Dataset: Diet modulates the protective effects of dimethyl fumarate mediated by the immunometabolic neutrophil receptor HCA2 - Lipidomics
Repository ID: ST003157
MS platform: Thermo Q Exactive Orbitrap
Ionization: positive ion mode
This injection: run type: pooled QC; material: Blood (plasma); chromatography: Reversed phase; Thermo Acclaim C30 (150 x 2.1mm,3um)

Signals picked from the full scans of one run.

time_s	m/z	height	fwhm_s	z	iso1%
433	1169.713	6.2e5	11	-	-
433	634.479	5.8e5	13	1	44
433	1430.833	4.8e5	11	-	-
433	597.486	3.6e5	13	-	-
433	880.582	3.2e5	14	1	65
433	647.502	2.9e5	11	1	50
433	914.133	2.2e5	17	-	-
433	936.608	1.7e5	13	1	57
435	553.388	6.3e5	8	-	-
435	1105.694	3.5e5	9	1	77
435	754.608	3.2e5	13	1	46
435	1154.722	3.1e5	9	-	-
435	1083.714	2.8e5	11	1	58
435	531.406	2.5e5	16	-	-
435	1090.745	1.8e5	18	2	109
437	776.519	8.8e6	13	1	49
437	844.506	1.6e6	13	1	55
437	694.522	7.7e5	9	1	36
437	733.174	5.3e5	18	3	109
437	718.498	4.4e5	19	-	-
437	1243.749	2.9e5	11	1	67
437	834.476	2.5e5	11	-	-
437	980.483	2.3e5	11	-	-
437	1048.470	1.9e5	11	-	-
437	1398.809	1.9e5	13	1	71
439	861.495	3.4e5	25	-	-
439	912.497	3.0e5	24	1	62
439	792.493	2.8e5	11	1	63
439	654.530	1.8e5	7	-	-
439	851.597	1.7e5	27	-	-
439	937.109	1.7e5	19	2	59
441	1068.732	3.6e5	18	2	79
441	829.678	3.3e5	13	-	-
441	858.523	2.4e5	11	-	-
441	914.595	1.9e5	20	1	58
442	718.833	4.9e5	25	3	73
442	762.504	3.5e5	16	1	54
442	812.521	2.2e5	9	-	-
442	814.534	1.9e5	22	-	-
444	920.537	4.0e6	14	1	49
444	774.563	3.1e6	13	1	53
444	630.446	2.5e6	14	1	30
444	988.524	8.9e5	11	1	52
444	796.544	8.3e5	13	1	46
444	830.486	7.6e5	14	-	-
444	937.527	5.7e5	14	-	-
444	910.507	4.6e5	14	1	57
444	1056.513	4.6e5	11	1	46
444	590.480	4.5e5	11	1	36
444	830.634	4.2e5	10	-	-
444	1006.497	3.8e5	15	1	71
444	830.675	3.7e5	16	-	-
444	1124.500	2.3e5	13	1	71
444	934.553	2.2e5	16	1	68
444	1192.484	2.1e5	6	3	144
444	924.266	1.9e5	6	-	-
444	978.496	1.7e5	14	-	-
444	621.487	1.6e5	9	-	-
446	870.521	3.1e6	19	1	57
446	818.508	9.8e5	13	1	36
446	868.523	9.1e5	12	1	57
446	1632.093	5.6e5	10	1	92
446	938.507	5.2e5	31	1	54
446	704.157	5.0e5	16	-	-
446	860.491	4.0e5	17	-	-
446	889.617	3.5e5	10	1	47
446	1682.107	3.0e5	8	1	97
446	704.494	2.8e5	17	-	-
446	839.600	2.7e5	15	-	-
446	777.585	2.3e5	12	-	-
446	1556.060	2.1e5	9	-	-
446	926.268	2.0e5	8	-	-
446	904.567	1.6e5	14	-	-
448	727.574	1.8e6	18	1	48
448	677.558	1.0e6	13	1	33
448	1582.078	9.0e5	18	1	83
448	742.536	8.9e5	19	1	47
448	749.555	7.2e5	18	1	37
448	1510.078	6.2e5	24	1	71
448	1532.062	5.8e5	11	1	117
448	730.591	4.7e5	9	-	-
448	956.481	4.7e5	11	1	41
448	1046.718	4.6e5	16	2	99
448	573.487	4.1e5	11	1	46
448	699.540	3.3e5	11	-	-
448	803.035	3.3e5	9	-	-
448	848.576	2.8e5	57	1	67
448	789.584	2.7e5	9	-	-
448	764.518	2.3e5	22	-	-
448	694.449	2.2e5	9	-	-
448	1074.483	2.2e5	15	-	-
448	792.044	1.6e5	9	-	-
450	820.506	4.0e6	14	1	49
450	623.502	2.4e6	12	1	47
450	798.562	1.4e6	16	1	42
450	768.494	1.1e6	14	1	50
450	900.557	9.4e5	12	1	56
450	888.491	6.9e5	11	1	70
450	810.477	6.1e5	14	1	55
450	905.516	5.9e5	12	1	52
